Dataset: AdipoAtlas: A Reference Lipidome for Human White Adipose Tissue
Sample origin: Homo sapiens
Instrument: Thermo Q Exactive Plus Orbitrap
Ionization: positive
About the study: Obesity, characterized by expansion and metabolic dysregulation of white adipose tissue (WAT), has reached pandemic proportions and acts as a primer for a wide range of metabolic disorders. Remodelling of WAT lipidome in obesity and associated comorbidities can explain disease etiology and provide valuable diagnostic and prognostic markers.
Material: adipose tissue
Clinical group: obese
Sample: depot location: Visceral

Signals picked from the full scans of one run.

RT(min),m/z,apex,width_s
11.25,146.980,4.7e6,4
11.25,214.084,1.1e6,18
11.27,324.326,8.5e5,22
11.27,459.302,5.2e5,13
11.28,585.072,6.6e5,14
11.30,214.085,1.1e6,13
11.31,537.387,5.5e5,8
11.31,461.363,5.1e5,10
11.34,214.095,1.0e6,10
11.35,846.578,5.3e5,13
11.36,159.011,1.2e6,16
11.37,214.085,9.7e5,10
11.38,141.000,3.9e6,10
11.38,223.096,7.2e5,6
11.38,236.071,6.2e5,53
11.41,149.023,1.6e6,7
11.41,125.986,1.1e6,8
11.42,146.980,4.6e6,16
11.42,216.923,7.1e5,70
11.42,825.067,5.4e5,16
11.44,368.425,8.3e5,12
11.45,824.565,5.4e5,16
11.48,177.055,1.5e6,86
11.48,223.096,7.3e5,6
11.49,457.329,7.7e5,10
11.51,159.011,1.2e6,11
11.52,219.174,6.7e5,11
11.53,141.000,3.8e6,10
11.53,214.084,9.7e5,11
11.54,435.347,1.9e6,8
11.54,214.095,9.1e5,21
11.55,164.013,9.0e5,88
11.55,802.552,7.2e5,14
11.55,356.909,6.2e5,92
11.56,100.076,5.8e6,7
11.58,146.980,4.8e6,9
11.58,121.966,8.3e5,49
11.58,223.096,8.2e5,9
11.58,159.030,8.2e5,29
11.58,105.954,7.5e5,182
11.59,158.964,7.1e5,161
11.61,159.011,1.2e6,3
11.61,220.935,1.1e6,108
11.61,160.023,5.8e5,3
11.62,125.986,1.1e6,12
11.63,214.084,1.0e6,7
11.63,549.409,1.0e6,9
11.63,780.539,6.0e5,16
11.65,160.023,5.4e5,6
11.66,141.000,4.1e6,4
11.66,214.095,1.1e6,32
11.68,214.084,1.2e6,10
11.70,441.297,1.0e6,19
11.70,758.525,6.6e5,15
11.71,146.980,4.8e6,9
11.71,502.344,7.0e5,9
11.74,391.288,6.4e5,7
11.74,100.076,5.7e6,7
11.74,125.986,1.0e6,4
11.75,159.011,1.2e6,8
11.75,759.027,5.4e5,15
11.76,298.310,7.7e5,10
11.77,432.300,6.4e5,9
11.78,121.966,6.6e5,6
11.79,223.133,7.1e5,10
11.80,387.362,6.0e5,10
11.81,410.318,7.7e5,13
11.82,159.011,1.3e6,4
11.84,466.366,4.2e6,12
11.84,312.326,2.3e6,12
11.84,214.084,1.0e6,4
11.84,410.399,8.7e5,8
11.84,714.499,5.1e5,16
11.87,877.794,4.7e6,9
11.87,146.980,4.6e6,3
11.87,214.085,9.5e5,4
11.87,518.379,5.8e5,9
11.87,313.329,5.3e5,12
11.87,736.512,5.2e5,13
11.88,177.055,1.5e6,6
11.88,215.089,1.2e6,253
11.89,141.000,3.7e6,4
11.90,101.079,5.7e5,2
11.92,159.011,1.1e6,6
11.93,102.092,3.8e6,20
11.94,141.000,3.8e6,3
11.94,214.084,1.3e6,9
11.94,223.096,8.2e5,22
11.96,141.000,3.9e6,9
11.96,121.966,7.6e5,21
12.00,214.085,1.0e6,2
12.01,146.980,4.8e6,9
12.01,427.357,9.6e5,15
12.01,941.602,5.5e5,9
12.03,461.329,5.6e5,11
12.04,939.595,3.1e6,8
12.05,934.640,4.0e6,9
12.05,955.569,2.9e6,9
12.05,467.349,5.1e5,13
12.06,288.922,1.7e6,105
12.06,223.096,7.6e5,3
12.10,146.980,4.7e6,4
12.11,164.013,9.1e5,21
12.14,146.980,4.4e6,6
12.14,125.986,1.2e6,30
12.15,367.318,1.1e6,9
12.16,214.095,1.0e6,8
12.17,141.000,4.2e6,5
12.17,214.084,1.2e6,16
12.17,160.023,5.6e5,28
12.18,149.023,1.8e6,50
12.19,338.330,4.1e6,5
12.19,338.321,7.1e5,8
12.19,303.304,5.3e5,4
12.20,118.065,2.2e6,4
12.20,403.357,1.5e6,8
12.21,177.055,1.7e6,25
12.22,480.405,1.2e6,11
12.22,384.403,9.5e5,15
12.22,551.424,5.3e5,11
12.23,419.315,1.9e6,51
12.23,339.334,9.3e5,5
12.23,196.170,6.3e5,241
12.24,141.000,4.1e6,5
12.24,215.089,1.4e6,101
12.24,472.436,6.3e5,8
12.24,433.331,6.1e5,27
12.25,383.399,4.4e6,14
12.25,376.297,3.2e6,16
12.25,404.360,7.7e5,8
12.25,339.172,7.0e5,11
12.25,338.138,6.5e5,10
12.25,338.544,5.6e5,10
12.25,322.318,1.0e6,10
12.25,481.408,6.0e5,9
12.25,338.547,5.6e5,6
12.25,422.294,5.5e5,9
12.26,337.511,7.5e5,11
12.27,338.327,2.0e6,8
12.27,318.228,1.1e6,10
12.27,355.368,1.1e6,10
12.27,447.383,9.0e5,8
12.28,338.352,4.1e6,9
12.28,102.092,3.5e6,7
12.28,341.351,1.4e6,11
12.28,338.361,6.4e5,10
12.29,321.315,4.2e6,11
12.29,338.358,1.2e6,9
12.29,303.304,7.6e5,4
12.29,338.367,6.6e5,8
12.29,463.378,5.7e5,14
12.30,159.011,1.3e6,29
12.31,214.095,1.2e6,37
12.31,377.301,7.1e5,18
12.32,338.331,3.5e6,7
12.32,125.986,1.1e6,21
12.32,409.331,9.0e5,10
12.34,146.980,3.9e6,7
12.34,102.092,3.5e6,3
12.34,114.092,1.5e6,128
12.38,141.000,4.1e6,8
12.38,214.085,1.2e6,19
12.38,160.023,5.7e5,11
12.38,145.986,5.4e5,384
12.38,445.329,6.8e5,8
12.40,312.326,4.3e6,10
12.42,118.065,2.2e6,6
12.43,146.980,4.9e6,4
12.43,103.956,1.7e6,51
12.43,159.011,1.3e6,7
12.43,223.096,9.2e5,23
12.43,470.420,7.9e5,11
12.44,102.092,2.8e6,10
12.44,177.055,1.7e6,6
12.44,214.085,1.2e6,6
12.44,217.089,9.9e5,116
12.44,313.329,8.6e5,11
12.45,492.402,8.6e5,9
12.46,146.980,4.8e6,3
12.46,565.404,1.5e6,10
12.46,283.206,5.7e5,10
12.48,214.084,1.1e6,5
12.49,223.096,8.8e5,4
12.49,159.030,7.4e5,6
12.50,214.084,1.3e6,7
12.50,220.935,1.2e6,33
12.51,146.980,4.6e6,10
12.52,445.367,4.5e6,10
12.52,485.360,3.5e6,12
12.55,424.334,6.9e5,13
12.56,442.425,9.6e5,10
12.56,464.407,7.4e5,10
12.57,149.023,1.8e6,31
12.57,159.030,8.3e5,16
12.61,159.011,1.2e6,2
12.62,226.951,2.7e6,24
12.63,164.921,8.5e5,32
12.63,165.091,6.3e5,11
12.64,223.096,8.5e5,13
12.64,214.084,1.2e6,12
12.64,429.373,5.1e5,11
12.66,997.580,9.6e5,7
12.67,976.650,1.5e6,9
12.67,159.011,1.2e6,3
12.67,981.606,8.3e5,8
12.67,488.395,7.3e5,10
12.68,177.055,1.7e6,20
12.68,125.986,1.0e6,25
12.68,501.334,6.2e5,16
12.68,587.386,5.2e5,10
12.69,463.378,1.9e6,12
12.69,480.405,8.9e5,10
12.70,146.980,4.9e6,38
12.70,103.956,1.6e6,11
12.72,226.951,2.4e6,10
12.73,214.084,1.2e6,10
12.78,103.956,1.5e6,15
12.82,223.096,8.0e5,5
12.83,571.397,5.4e5,11
12.84,214.095,1.1e6,9
12.85,184.073,1.4e6,8
12.85,737.481,1.0e6,12
12.86,223.096,7.9e5,4
12.87,159.011,1.3e6,12
12.87,214.084,1.1e6,5
12.88,685.468,5.5e5,12
12.89,214.095,9.9e5,8
12.89,461.399,6.9e5,10
12.89,807.565,2.8e6,10
12.89,159.011,1.4e6,3
12.90,214.084,1.2e6,17
12.92,223.096,8.2e5,7
12.93,808.568,7.9e5,11
12.94,177.055,1.7e6,5
12.94,844.518,7.7e5,10
12.95,366.373,6.7e5,10
12.95,788.551,5.5e5,9
12.96,419.352,2.8e6,11
12.98,159.011,1.2e6,4
12.99,214.095,8.8e5,9
13.01,177.055,1.6e6,4
13.03,103.956,1.4e6,7
13.05,223.096,8.3e5,4
13.07,673.528,5.9e5,15
13.08,121.966,8.1e5,89
13.13,405.303,7.9e5,10
13.14,103.956,1.6e6,2
13.14,160.023,6.1e5,47
13.15,141.000,4.0e6,5
13.15,236.071,6.0e5,21
13.15,223.096,8.3e5,5
13.16,177.055,1.8e6,9
13.16,114.092,1.4e6,31
13.17,164.013,9.9e5,50
13.18,473.360,5.0e5,15
13.20,102.092,3.8e6,47
13.21,223.096,8.9e5,4
13.21,100.076,5.5e6,4
13.22,159.011,1.3e6,8
13.23,158.154,7.7e5,130
13.24,214.084,1.3e6,11
13.24,352.357,5.5e5,11
13.26,214.095,1.1e6,19
13.26,105.954,6.7e5,9
13.27,103.956,1.5e6,10
13.28,682.465,2.3e6,12
13.28,383.331,7.2e5,17
13.28,177.055,1.8e6,7
13.29,141.000,4.4e6,21
13.30,159.011,1.3e6,7
13.31,125.986,1.1e6,26
13.31,683.468,8.7e5,11
13.32,146.980,4.5e6,4
13.32,164.013,8.4e5,7
13.33,461.399,7.3e5,9
13.34,626.499,2.2e6,11
13.34,165.091,9.4e5,5
13.34,482.457,5.0e5,11
13.35,492.441,1.2e6,11
13.35,915.741,6.1e5,9
13.36,103.956,1.5e6,15
13.37,214.095,1.2e6,18
13.37,223.096,8.6e5,7
13.38,118.065,2.1e6,141
13.38,485.339,1.5e6,15
13.38,165.091,1.1e6,6
13.38,159.030,8.4e5,3
13.39,159.011,1.4e6,5
13.42,146.980,4.7e6,12
13.43,431.352,2.0e6,10
13.47,149.023,1.8e6,36
13.47,214.084,1.2e6,13
13.47,223.096,8.9e5,4
13.47,160.023,5.5e5,8
13.47,105.954,6.8e5,8
13.48,177.055,1.7e6,5
13.49,226.951,2.8e6,45
13.53,102.092,3.4e6,13
13.54,670.467,8.3e5,8
13.54,356.909,6.8e5,109
13.56,469.329,4.9e5,10
13.57,149.023,2.0e6,15
13.58,447.383,2.6e6,21
13.58,177.055,1.8e6,6
13.58,125.986,1.1e6,14
13.58,511.424,7.3e5,9
13.58,447.347,6.4e5,11
13.59,489.441,1.3e6,10
13.60,159.011,1.4e6,11
13.60,214.095,9.5e5,9
13.62,146.980,4.7e6,5
13.63,696.483,6.2e5,8
13.65,141.000,4.6e6,12
13.65,223.096,8.9e5,5
13.66,159.011,1.3e6,3
13.66,214.095,1.1e6,24
13.66,441.301,6.8e5,10
13.66,362.926,5.0e5,107
13.67,146.980,4.6e6,3
13.67,419.319,2.0e6,9
13.68,164.921,8.8e5,23
13.69,217.089,9.2e5,22
13.70,159.011,1.4e6,5
13.71,223.096,8.6e5,5
13.72,100.076,5.7e6,11
13.73,159.030,8.3e5,9
13.73,105.954,7.7e5,88
13.75,146.980,4.5e6,7
13.77,141.000,3.6e6,3
13.77,164.921,8.6e5,62
13.79,214.084,1.3e6,21
13.79,599.428,6.3e5,11
13.81,103.956,1.5e6,16
13.82,288.922,1.8e6,110
13.83,570.443,6.9e5,10
13.84,223.096,9.2e5,5
13.84,479.371,5.0e5,11
13.89,102.092,3.7e6,39
13.89,149.023,1.8e6,26
13.90,214.084,1.1e6,13
13.90,223.096,9.0e5,4
13.97,141.000,4.6e6,3
13.97,177.055,1.8e6,6
13.97,159.030,8.6e5,11
13.98,103.956,1.5e6,20
13.98,223.096,8.8e5,4
14.02,505.386,7.6e5,12
14.04,141.000,4.1e6,5
14.04,159.011,1.4e6,8
14.06,214.095,1.1e6,9
14.07,223.096,8.9e5,5
14.08,214.084,1.3e6,19
14.09,141.000,3.8e6,4
14.11,395.331,1.2e6,10
14.11,388.355,1.1e6,10
14.12,159.011,1.3e6,2
14.15,216.923,8.5e5,68
14.16,226.951,2.9e6,44
14.16,367.376,2.3e6,11
14.16,445.368,1.5e6,19
14.17,146.980,4.7e6,14
14.17,487.376,3.9e6,11
14.17,164.013,1.1e6,61
14.17,125.986,1.0e6,15
14.17,424.897,5.6e5,86
14.18,141.000,4.3e6,6
14.18,121.966,7.9e5,30
14.18,236.071,7.7e5,56
14.18,160.023,6.1e5,52
14.19,419.352,1.7e6,10
14.19,401.341,9.2e5,10
14.20,503.350,1.1e6,10
14.20,446.371,5.1e5,19
14.21,223.096,9.8e5,8
14.22,177.055,1.7e6,13
14.22,214.084,1.4e6,15
14.22,217.089,1.0e6,43
14.22,158.964,7.6e5,153
14.23,114.092,1.4e6,91
14.23,159.011,1.4e6,4
14.23,521.381,6.5e5,8
14.27,516.426,9.0e5,9
14.30,141.000,4.3e6,7
14.30,177.055,1.8e6,4
14.31,212.074,2.0e6,614
14.33,159.011,1.5e6,23
14.33,103.956,1.5e6,8
14.33,223.096,9.3e5,21
14.36,149.023,1.9e6,50
14.36,447.383,1.2e6,11
14.37,146.980,4.5e6,7
14.37,177.055,1.9e6,13
14.38,103.956,1.4e6,3
14.38,214.095,1.2e6,29
14.38,125.986,1.1e6,21
14.39,985.887,3.8e6,9
14.39,506.445,1.6e6,13
14.40,101.080,6.3e5,179
14.42,141.000,4.4e6,6
14.42,103.956,1.4e6,2
